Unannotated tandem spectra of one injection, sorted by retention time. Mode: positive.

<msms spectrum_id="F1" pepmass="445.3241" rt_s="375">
<mz>151.0744 191.1067 205.1204 152.0785 177.0897 149.0911 123.0782 189.1259 192.1081</mz>
<rel>100 34 17 10 10 8 7 6 5</rel>
</msms>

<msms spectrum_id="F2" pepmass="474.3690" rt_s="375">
<mz>104.1053 132.1004 189.1634 205.1606 187.1449 203.1832 149.0945 177.1615 201.1623 191.1798 133.1037 175.1448 105.1130 107.0801</mz>
<rel>100 44 27 20 19 18 18 14 12 10 10 10 9 7</rel>
</msms>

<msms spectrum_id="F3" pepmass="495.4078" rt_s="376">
<mz>495.4144 184.0755 155.0099 165.0893 223.0928 493.3304 481.3297 331.2309 287.1763 133.0988 335.2599 321.2386 169.0832 181.1145</mz>
<rel>100 8 8 5 4 4 3 3 3 3 3 3 3 3</rel>
</msms>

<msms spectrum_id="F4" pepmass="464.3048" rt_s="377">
<mz>292.3000 310.3098 293.3038 390.2786 311.3133 155.0093 149.0933 446.3039</mz>
<rel>100 34 17 6 6 5 5 4</rel>
</msms>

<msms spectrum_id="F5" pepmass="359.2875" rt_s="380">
<mz>135.1151 121.0996 149.1324 107.0845 109.1003 95.0846 147.1163 189.1637 177.1265 163.1465 161.1331 133.1001 195.1383 173.1298</mz>
<rel>100 60 58 49 38 32 30 25 24 22 21 20 18 17</rel>
</msms>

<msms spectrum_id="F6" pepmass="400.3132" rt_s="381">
<mz>135.1156 149.1322 121.0992 107.0840 109.0993 163.1463 359.2934 95.0829 195.1377 323.2717 161.1321 175.1469 189.1622 249.1861</mz>
<rel>100 89 58 57 54 50 47 44 41 40 37 35 33 33</rel>
</msms>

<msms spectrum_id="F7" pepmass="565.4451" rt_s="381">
<mz>359.2928 149.1318 341.2845 135.1163 323.2740 195.1363 249.1840 360.2973 163.1472 209.1512 203.1781 235.1688 263.2018 121.1006</mz>
<rel>100 45 44 44 41 37 29 28 27 19 16 15 15 15</rel>
</msms>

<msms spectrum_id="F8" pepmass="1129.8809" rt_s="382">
<mz>359.2946 360.2986 341.2838 323.2744 245.2257 195.1383 342.2874 249.1854 263.1996 149.1311 163.1464 223.1701 177.1633</mz>
<rel>100 26 25 15 7 7 6 6 6 5 5 5 4</rel>
</msms>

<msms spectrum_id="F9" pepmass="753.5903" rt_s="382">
<mz>359.2945 341.2834 360.2987 323.2727 195.1373 135.1146 249.1874 149.1317 163.1476 342.2883 245.2262 263.2030 181.1220 209.1525</mz>
<rel>100 28 26 22 13 12 11 10 10 10 9 8 7 7</rel>
</msms>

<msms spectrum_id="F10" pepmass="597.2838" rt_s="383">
<mz>227.0701 286.1444 201.0539 312.1587 169.0660 112.0755 301.1529 199.0773 175.0361 159.0432 287.1447 197.0610 260.1293 228.0721</mz>
<rel>100 52 41 34 22 20 13 12 11 11 11 11 9 9</rel>
</msms>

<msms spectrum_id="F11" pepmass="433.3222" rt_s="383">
<mz>271.2070 253.1950 289.2180 161.1333 272.2120 273.2225 147.1186 255.2079 173.1316 290.2228 149.1273 274.2240 215.1071 187.1469</mz>
<rel>100 89 69 36 31 30 27 26 19 16 15 15 15 12</rel>
</msms>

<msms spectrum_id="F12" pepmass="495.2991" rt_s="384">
<mz>155.0100 98.9822 173.0197 353.3060 229.0493 95.0832</mz>
<rel>100 33 11 10 5 5</rel>
</msms>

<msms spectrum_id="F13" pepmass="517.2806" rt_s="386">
<mz>176.9911 251.0276 195.0039 425.2407 252.0285 515.3183 515.3661 413.2011 109.1020 499.3437 222.0578 287.1319 229.1564 417.2136</mz>
<rel>100 74 59 23 20 16 16 11 8 8 8 8 8 8</rel>
</msms>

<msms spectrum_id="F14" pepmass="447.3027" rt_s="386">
<mz>255.2117 273.2213 161.1320 256.2099 105.0687 159.1197 147.1139 119.0829 213.1638 121.0994 271.2043 145.0980 199.1489 173.1339</mz>
<rel>100 46 23 22 13 12 12 11 11 10 10 9 9 8</rel>
</msms>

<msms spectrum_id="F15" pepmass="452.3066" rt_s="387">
<mz>280.2998 281.3023 298.3077 299.3114 155.0087 378.2766 452.3126 163.0704 137.0568 177.0909</mz>
<rel>100 19 18 11 9 8 8 6 6 4</rel>
</msms>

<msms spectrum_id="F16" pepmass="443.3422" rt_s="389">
<mz>165.0911 149.0958 205.1232 191.1077 145.1009 95.0829 151.0787 163.1105 189.1243 175.1133 189.1619 145.0565 109.1020 177.0895</mz>
<rel>100 74 25 14 13 13 12 11 10 10 10 10 10 9</rel>
</msms>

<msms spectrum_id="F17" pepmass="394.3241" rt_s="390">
<mz>348.3252 349.3289 165.0488 181.0554 337.2100 247.9324 157.1047 277.1359 175.1119 295.2190 320.2982</mz>
<rel>100 20 7 6 6 5 5 5 4 4 4</rel>
</msms>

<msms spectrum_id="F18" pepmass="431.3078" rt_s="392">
<mz>251.1792 287.1992 269.1919 271.2060 139.0742 161.1311 273.2189 157.0973 175.1112 255.2113 270.1937 149.1297 159.1200 145.1006</mz>
<rel>100 63 62 50 49 31 29 29 28 26 24 23 22 21</rel>
</msms>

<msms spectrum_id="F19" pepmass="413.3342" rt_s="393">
<mz>151.0737 191.1075 135.0800 149.0925 119.0859 205.1234 177.0926 192.1085 152.0781 269.1909 105.0716 165.0916 121.0986 123.0780</mz>
<rel>100 79 21 18 15 14 13 10 10 10 8 8 8 8</rel>
</msms>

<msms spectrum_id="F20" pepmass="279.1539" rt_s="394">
<mz>149.0222 275.1520 121.0276 257.1390 239.1301 105.0700 150.0232 275.1169</mz>
<rel>100 55 18 12 10 7 6 4</rel>
</msms>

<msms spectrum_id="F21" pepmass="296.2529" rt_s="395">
<mz>278.2481 110.0580 186.2200 158.1896 250.2505 279.2528 275.1544 239.1282 170.9975 98.0586 142.9994 174.9901 109.0518 96.0469</mz>
<rel>100 49 45 25 22 19 15 11 9 9 8 8 7 7</rel>
</msms>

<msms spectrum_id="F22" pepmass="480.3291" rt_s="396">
<mz>275.1541 257.1411 155.0092 165.0899 239.1288 276.1553 293.1626 98.9824 149.0941 341.3025 441.3304 247.1699 258.1425 295.1553</mz>
<rel>100 33 29 26 20 13 12 12 12 10 7 6 6 6</rel>
</msms>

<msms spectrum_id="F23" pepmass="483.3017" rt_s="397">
<mz>155.0090 98.9828 187.0358 341.3080 321.2784 283.2661 275.1554 342.3133 187.1459 121.1000 173.1294 276.1552 189.1637 239.1231</mz>
<rel>100 63 52 30 25 24 24 17 16 15 13 13 12 12</rel>
</msms>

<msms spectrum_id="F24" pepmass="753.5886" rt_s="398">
<mz>359.2943 360.2980 341.2833 195.1377 323.2737 149.1315 249.1848 163.1473 263.2007 209.1536 177.1633 135.1159 342.2875 223.1690</mz>
<rel>100 26 16 12 12 11 10 9 9 8 7 7 5 5</rel>
</msms>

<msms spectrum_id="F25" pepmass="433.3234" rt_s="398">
<mz>273.2209 161.1319 255.2104 274.2237 151.0744 415.3187 147.1160 256.2132 159.1163 191.1066 162.1337 271.2030 173.1337</mz>
<rel>100 49 38 15 9 9 9 7 7 6 5 4 4</rel>
</msms>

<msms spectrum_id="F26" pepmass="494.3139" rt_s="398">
<mz>155.0092 353.3039 98.9830 322.3099 354.3083 135.1178 95.0826 229.0468 165.0899 173.0193 123.1150 161.1306 156.0115 147.1145</mz>
<rel>100 88 30 24 16 8 8 8 6 5 5 4 4 4</rel>
</msms>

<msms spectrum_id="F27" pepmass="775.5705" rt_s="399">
<mz>399.2868 400.2899 359.2935 360.2975 433.2628 385.3449 755.5274</mz>
<rel>100 26 18 6 5 4 4</rel>
</msms>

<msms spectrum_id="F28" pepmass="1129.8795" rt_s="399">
<mz>359.2941 360.2974 341.2834 323.2730</mz>
<rel>100 28 16 6</rel>
</msms>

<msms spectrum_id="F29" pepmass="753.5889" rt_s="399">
<mz>359.2940 360.2974 341.2836 195.1376 323.2730 149.1314 163.1473 249.1847 263.2004 209.1530 135.1155 177.1631 181.1214 245.2256</mz>
<rel>100 26 17 12 12 11 9 9 8 7 7 7 5 5</rel>
</msms>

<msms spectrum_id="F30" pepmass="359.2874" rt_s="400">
<mz>135.1159 149.1313 121.1002 107.0841 109.0997 95.0837 163.1468 189.1630 133.1000 195.1374 147.1160 177.1271 161.1311 175.1481</mz>
<rel>100 73 63 55 46 37 35 29 29 27 23 21 20 19</rel>
</msms>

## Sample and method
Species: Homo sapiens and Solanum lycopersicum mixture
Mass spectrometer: maXis
Run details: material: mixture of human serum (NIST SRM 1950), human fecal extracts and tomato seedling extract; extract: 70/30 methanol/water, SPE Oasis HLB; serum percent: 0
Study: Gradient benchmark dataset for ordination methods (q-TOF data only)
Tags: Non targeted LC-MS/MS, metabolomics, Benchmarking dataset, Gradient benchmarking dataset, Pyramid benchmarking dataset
